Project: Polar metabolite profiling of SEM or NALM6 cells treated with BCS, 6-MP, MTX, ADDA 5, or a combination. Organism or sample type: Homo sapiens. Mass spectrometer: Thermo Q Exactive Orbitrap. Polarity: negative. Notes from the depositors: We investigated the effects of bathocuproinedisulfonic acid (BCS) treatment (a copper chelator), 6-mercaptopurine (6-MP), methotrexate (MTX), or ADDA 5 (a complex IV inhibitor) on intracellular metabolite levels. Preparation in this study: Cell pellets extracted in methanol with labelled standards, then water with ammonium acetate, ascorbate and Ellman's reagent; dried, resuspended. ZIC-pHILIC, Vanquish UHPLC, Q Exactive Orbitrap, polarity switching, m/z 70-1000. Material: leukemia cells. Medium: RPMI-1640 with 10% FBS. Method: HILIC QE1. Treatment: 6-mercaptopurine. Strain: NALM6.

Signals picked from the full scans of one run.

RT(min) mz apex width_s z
10.34 101.025 2.1e6 10 -
10.34 96.970 1.9e6 11 -
10.34 87.009 1.9e6 11 -
10.34 80.965 1.5e6 11 -
10.34 89.025 1.5e6 11 -
10.34 191.020 1.4e6 11 -
10.34 88.004 1.3e6 11 1
10.34 129.031 1.1e6 8 -
10.34 72.993 9.1e5 8 -
10.34 100.041 7.7e5 10 -
10.34 85.004 7.5e5 8 -
10.34 209.019 7.3e5 7 -
10.34 98.025 6.9e5 8 -
10.34 85.030 6.8e5 10 -
10.34 112.988 6.4e5 10 -
10.34 161.009 5.7e5 11 -
10.34 86.025 5.5e5 11 -
10.34 76.970 4.9e5 10 -
10.34 104.035 4.8e5 7 -
10.34 78.959 4.7e5 7 -
10.34 83.014 4.7e5 11 -
10.36 357.971 5.0e6 8 1
10.36 393.013 3.5e6 4 1
10.36 306.986 3.5e6 4 1
10.36 138.020 3.3e6 11 -
10.36 351.038 2.3e6 4 1
10.36 395.969 2.2e6 5 -
10.36 426.022 2.2e6 3 -
10.36 456.994 1.6e6 4 -
10.36 407.028 1.6e6 5 1
10.36 103.004 1.5e6 8 -
10.36 379.033 1.5e6 5 1
10.36 134.048 1.1e6 20 -
10.36 76.988 1.1e6 7 -
10.36 335.074 1.1e6 8 1
10.36 396.961 1.0e6 5 -
10.36 369.012 1.0e6 5 -
10.36 307.048 9.7e5 4 -
10.36 255.233 9.3e5 4 1
10.36 279.053 9.2e5 5 -
10.36 366.970 8.5e5 4 1
10.36 392.017 8.2e5 4 -
10.36 576.031 6.3e5 4 -
10.36 350.042 6.1e5 5 -
10.36 153.031 5.8e5 24 -
10.36 135.037 5.7e5 10 -
10.36 74.025 5.3e5 11 -
10.36 528.961 4.8e5 3 -
10.45 163.025 6.7e6 13 1
10.45 422.039 8.5e5 3 -
10.53 306.986 2.3e6 3 -
10.53 351.038 1.3e6 4 -
10.53 407.028 1.3e6 3 -
10.53 257.982 1.1e6 5 -
10.53 396.961 9.9e5 3 -
10.53 261.949 9.7e5 3 1
10.53 335.017 7.8e5 3 -
10.53 228.997 7.2e5 3 -
10.53 415.038 6.5e5 3 -
10.53 302.052 5.1e5 3 -
10.53 358.974 4.6e5 4 -
10.64 334.011 6.0e6 3 1
10.64 105.019 5.2e6 10 -
10.64 75.009 2.8e6 11 -
10.64 101.025 2.2e6 11 -
10.64 206.031 2.2e6 10 -
10.64 88.988 2.2e6 13 -
10.64 96.970 1.6e6 10 -
10.64 188.020 1.6e6 11 -
10.64 191.020 1.4e6 11 -
10.64 87.009 1.4e6 11 -
10.64 134.046 1.4e6 10 -
10.64 80.965 1.3e6 10 -
10.64 72.993 1.3e6 11 -
10.64 137.034 1.0e6 11 -
10.64 228.997 9.3e5 7 -
10.64 166.015 9.1e5 11 -
10.64 135.024 8.0e5 7 -
10.64 237.026 6.9e5 3 -
10.64 261.949 6.8e5 4 -
10.64 185.009 6.8e5 10 -
10.64 161.009 6.6e5 10 -
10.64 245.994 6.6e5 3 -
10.64 279.053 6.3e5 4 1
10.64 415.038 5.9e5 3 -
10.64 341.073 5.6e5 13 -
10.64 146.018 5.4e5 11 -
10.64 95.980 4.9e5 10 -
10.64 76.970 4.8e5 10 -
10.69 129.019 6.8e6 11 1
10.69 175.025 6.4e6 11 1
10.69 147.030 5.1e6 11 -
10.69 127.999 4.2e6 11 -
10.69 127.004 4.0e6 10 1
10.69 306.986 3.8e6 5 1
10.69 106.996 3.5e6 11 -
10.69 246.991 3.1e6 4 1
10.69 422.040 2.9e6 8 -
10.69 111.009 2.7e6 11 -
10.69 123.999 2.1e6 10 -
10.69 110.025 1.8e6 11 -
10.69 407.028 1.6e6 5 1
10.69 149.009 1.6e6 8 -
10.69 257.982 1.6e6 8 -
10.69 99.009 1.5e6 11 -
10.69 115.004 1.4e6 11 -
10.69 117.019 1.4e6 11 -
10.69 334.023 1.4e6 7 -
10.69 184.986 1.3e6 11 -
10.69 89.025 1.3e6 11 -
10.69 88.004 1.2e6 11 -
10.69 136.040 1.1e6 10 -
10.69 421.043 1.0e6 9 -
10.69 129.031 1.0e6 11 -
10.69 122.025 8.5e5 11 -
10.69 170.010 7.9e5 10 -
10.69 235.046 7.7e5 5 -
10.69 135.025 7.5e5 10 -
10.69 366.971 7.1e5 11 -
10.69 383.017 6.7e5 5 1
10.69 255.233 6.6e5 10 -
10.69 172.958 6.5e5 11 -
10.69 365.018 6.1e5 5 1
10.69 103.004 6.0e5 13 -
10.69 157.012 5.7e5 10 -
10.69 85.004 5.7e5 8 -
10.69 74.025 5.5e5 10 -
10.69 86.025 5.3e5 11 -
10.69 152.989 5.3e5 10 -
10.69 85.030 5.1e5 11 -
10.69 291.017 5.1e5 4 -
10.69 98.025 5.0e5 11 -
10.69 100.041 5.0e5 11 -
10.69 144.030 4.8e5 11 -
10.69 112.988 4.7e5 10 -
10.71 404.028 4.1e6 5 1
10.71 316.012 1.1e6 5 -
10.71 319.012 6.5e5 5 -
10.72 578.960 3.0e6 5 1
10.72 517.998 2.1e6 5 1
10.72 263.022 1.6e6 5 1
10.72 351.038 1.6e6 5 -
10.72 403.032 1.1e6 5 -
10.84 425.039 4.9e6 8 1
10.84 337.023 8.4e5 7 1
10.84 313.005 6.2e5 18 1
10.84 406.044 5.6e5 10 1
10.85 105.019 3.3e6 7 -
10.85 136.033 2.5e6 7 1
10.85 424.043 1.3e6 10 -
10.85 198.005 1.1e6 5 -
10.85 426.058 7.5e5 10 -
10.85 267.036 6.4e5 7 -
10.85 179.056 5.7e5 7 -
10.85 288.977 4.7e5 5 2
10.88 427.054 2.9e6 9 1
10.93 304.996 5.6e6 9 1
10.93 304.000 1.3e6 9 -
10.93 296.026 1.3e6 4 1
10.93 278.016 9.2e5 7 1
10.93 235.027 6.8e5 12 -
10.93 221.944 4.9e5 10 -
10.93 340.983 4.5e5 10 1
10.95 306.016 3.7e6 11 -
10.95 322.972 9.8e5 13 -
10.95 233.011 8.4e5 10 -
10.95 290.949 7.7e5 16 1
10.96 166.044 1.4e6 8 -
10.96 263.022 9.9e5 10 -
10.96 362.085 8.8e5 18 1
10.96 245.011 5.1e5 10 1
10.99 298.917 5.9e6 9 -
10.99 202.942 6.1e5 15 -
10.99 222.937 5.5e5 10 -
10.99 299.917 5.1e5 9 1
11.02 226.932 5.0e5 8 -
11.02 73.017 4.7e5 7 -
11.07 80.965 1.5e6 7 -
11.07 96.970 1.2e6 7 -
11.07 85.030 6.2e5 7 -
11.07 74.025 6.1e5 7 -
11.07 100.041 4.4e5 7 -
11.15 204.999 4.9e6 15 1
11.15 306.986 1.6e6 5 -
11.15 289.001 9.8e5 5 1
11.15 221.939 6.9e5 5 -
11.15 335.063 6.6e5 7 -
11.15 226.932 6.3e5 8 -
11.15 304.012 5.3e5 7 -
11.15 245.011 5.2e5 7 -
11.26 235.010 2.3e6 5 1
11.26 133.014 1.1e6 11 -
11.26 116.983 1.1e6 16 -
11.26 186.005 9.3e5 11 -
11.26 191.020 9.2e5 11 -
11.26 166.975 8.4e5 8 -
11.26 210.973 6.2e5 18 -
11.32 94.981 4.5e6 5 -
11.32 106.996 3.0e6 10 -
11.32 145.014 2.8e6 11 -
11.32 96.960 1.3e6 8 -
11.34 216.015 3.0e6 10 1
11.34 123.009 2.4e6 8 1
11.34 306.986 1.7e6 10 1
11.34 123.999 1.7e6 10 -
11.34 124.017 1.4e6 10 1
11.34 125.025 1.4e6 8 -
11.34 155.000 9.9e5 11 1
11.34 257.982 8.7e5 9 1
11.34 169.014 6.7e5 28 -
11.34 122.025 6.4e5 10 -
11.34 362.085 5.9e5 5 -
11.34 366.971 5.5e5 8 1
11.34 255.233 5.5e5 8 1
11.34 172.958 5.2e5 10 -
11.34 142.015 5.2e5 11 -
11.34 347.967 5.2e5 9 -
11.34 170.010 4.6e5 10 -
11.43 174.017 9.0e5 20 -
11.45 482.962 4.8e6 13 1
11.45 402.996 1.1e6 13 -
11.45 504.931 8.9e5 5 -
11.45 362.085 5.1e5 4 1
11.48 94.981 3.6e6 15 -
11.48 147.030 2.9e6 16 1
11.48 216.015 2.6e6 7 -
11.48 115.004 1.1e6 28 1
11.48 133.014 9.2e5 13 -
11.48 99.009 8.3e5 16 -
11.48 88.004 8.3e5 15 -
11.48 103.004 7.1e5 20 -
11.48 75.009 6.6e5 16 -
11.48 87.009 6.6e5 15 -
11.48 129.031 6.1e5 18 -
11.48 89.025 5.6e5 15 -
11.48 117.019 4.7e5 15 -
11.56 251.962 1.1e6 13 2
11.56 134.047 4.7e5 20 -
11.59 123.009 2.2e6 7 -
11.59 111.009 1.8e6 15 -
11.59 138.020 1.8e6 20 1
11.59 127.004 1.7e6 16 1
11.59 163.025 1.6e6 8 -
11.59 270.992 8.5e5 5 -
11.59 172.958 4.9e5 10 -
11.59 169.014 4.7e5 11 -
11.59 126.020 4.6e5 16 -
11.61 290.968 8.4e5 7 -
11.62 128.035 4.1e6 11 -
11.62 129.019 3.0e6 16 -
11.62 207.015 2.4e6 8 1
11.62 101.025 1.2e6 15 1
11.62 116.983 1.1e6 7 -
11.62 173.009 9.8e5 8 -
11.62 136.041 8.5e5 18 -
11.64 110.991 8.4e5 8 -
11.64 122.991 4.7e5 10 -
11.67 213.982 3.5e6 13 1
11.67 306.986 2.8e6 3 1
11.67 125.007 1.8e6 5 -
11.67 136.994 1.6e6 5 -
11.67 338.989 1.6e6 4 1
11.67 458.903 1.6e6 4 1
11.67 335.017 1.3e6 4 1
11.67 139.994 1.1e6 7 -
11.67 135.986 1.0e6 5 -
11.67 138.986 9.1e5 11 -
11.67 257.982 7.3e5 13 -
11.67 270.992 6.6e5 4 1
11.67 335.063 4.9e5 4 1
11.73 128.035 1.9e6 7 -
11.81 129.019 3.3e6 7 -
11.81 110.991 2.8e6 7 -
11.81 152.989 1.8e6 7 -
11.81 122.991 1.2e6 7 -
11.81 197.996 4.5e5 13 -
11.86 481.978 5.5e5 3 -
11.89 115.004 1.3e6 5 -
11.89 103.004 9.1e5 5 -
11.89 174.017 8.4e5 5 -
11.92 147.030 3.7e6 7 1
11.92 175.025 2.2e6 13 -
11.92 105.019 1.9e6 7 -
11.92 145.014 1.5e6 7 -
11.92 152.989 1.4e6 7 -
11.92 101.025 1.4e6 7 1
11.92 99.009 1.4e6 7 -
11.92 80.965 1.4e6 7 -
11.92 89.025 1.2e6 7 -
11.92 88.004 1.2e6 7 -
11.92 75.009 1.1e6 7 -
11.92 96.970 9.5e5 7 -
11.92 117.020 9.5e5 7 -
11.92 129.031 9.4e5 7 -
11.92 87.009 8.3e5 7 -
11.92 216.015 8.2e5 7 -
11.92 257.982 7.9e5 4 1
11.92 163.025 6.8e5 7 -
11.92 138.986 5.8e5 13 -
11.92 85.005 5.8e5 5 -
11.92 209.030 5.4e5 7 -
11.92 168.984 5.3e5 7 -
11.92 74.025 5.2e5 7 -
11.92 166.015 5.2e5 7 -
11.92 83.025 5.1e5 7 -
11.92 364.991 5.0e5 4 -
11.92 98.025 4.7e5 7 -
11.92 173.009 4.5e5 7 -
11.92 85.030 4.4e5 7 -
11.94 116.983 2.4e6 7 -
11.94 138.020 7.7e5 10 -
11.94 136.994 6.4e5 3 -
11.94 335.017 5.9e5 4 -
11.94 139.994 4.8e5 5 -
11.94 153.991 4.7e5 10 -
12.03 128.035 5.0e6 7 -
12.03 169.992 2.4e6 7 1
12.03 138.020 2.0e6 5 1
12.03 306.986 1.8e6 4 1
12.03 105.019 1.8e6 7 -
12.03 257.982 1.2e6 3 1
12.03 174.017 1.2e6 7 -
12.03 364.991 8.8e5 3 1
12.03 165.041 8.6e5 5 -
12.03 481.978 8.2e5 3 1
12.03 366.971 6.2e5 3 1
12.03 338.989 5.5e5 3 -
12.03 482.962 5.4e5 3 1
12.03 172.958 5.4e5 3 -
12.03 255.233 5.2e5 3 1
12.03 461.058 5.2e5 3 1
12.03 319.031 5.1e5 5 1
12.03 378.029 4.5e5 4 1
12.11 335.017 9.2e5 10 -
12.13 154.014 6.3e6 13 -
12.13 213.982 5.4e6 13 1
12.13 88.988 2.0e6 7 -
12.13 306.986 1.5e6 5 -
12.13 127.004 1.4e6 13 -
12.13 155.993 1.4e6 11 -
12.13 110.025 7.0e5 13 -
12.13 364.991 5.0e5 5 -
12.13 122.025 4.7e5 13 -
12.19 257.982 7.1e5 3 -
12.24 129.019 2.7e6 13 -
12.24 315.995 1.1e6 4 1
12.24 99.009 9.3e5 7 -
12.27 257.982 5.7e5 5 -
12.38 106.996 9.5e5 7 1
12.38 315.995 6.5e5 5 -
12.41 361.042 3.9e6 3 1
12.41 306.986 2.4e6 3 1
12.41 335.017 1.8e6 3 1
12.41 123.999 1.5e6 7 -
12.41 257.982 8.4e5 3 1
12.41 216.015 8.1e5 5 -
12.41 312.037 7.7e5 4 1
12.41 172.025 6.8e5 5 -
12.41 255.233 6.0e5 3 1
12.41 155.001 5.6e5 5 -
12.41 155.993 5.6e5 7 -
12.41 155.018 5.5e5 5 -
12.41 364.991 5.5e5 3 1
12.41 366.971 5.3e5 3 1
12.41 337.042 5.3e5 3 -
12.41 388.945 4.6e5 3 1
12.49 394.966 6.4e6 8 1
12.49 361.042 3.2e6 8 1
12.49 335.017 1.2e6 8 1
12.49 315.995 9.5e5 5 1
12.49 312.037 5.8e5 8 -
12.49 257.982 5.1e5 8 -
12.52 175.025 2.9e6 8 1
12.52 135.030 2.6e6 8 1
12.52 129.019 1.7e6 10 -
12.52 88.988 1.7e6 5 -
12.52 105.019 1.1e6 8 -
12.52 337.042 8.2e5 8 -
12.52 111.009 7.5e5 8 -
12.52 191.020 6.8e5 12 -
12.52 172.958 5.0e5 8 -
12.52 141.019 4.7e5 8 -
12.55 128.035 3.4e6 15 1
12.55 213.982 2.5e6 8 1
12.55 127.004 1.6e6 13 1
12.55 169.992 1.5e6 15 1
12.55 182.010 1.4e6 15 -
12.55 306.986 1.4e6 8 -
12.55 106.996 1.2e6 8 -
12.55 115.004 8.5e5 8 -
12.55 136.040 7.7e5 15 1
12.55 110.025 5.7e5 8 -
12.55 103.004 5.3e5 7 -
12.55 396.961 4.8e5 8 1
12.55 174.017 4.7e5 7 -
12.55 88.004 4.5e5 10 -
12.57 315.995 6.8e5 3 -
12.71 379.013 7.9e5 8 -
12.71 437.030 4.8e5 8 1
12.74 189.004 5.4e6 7 -
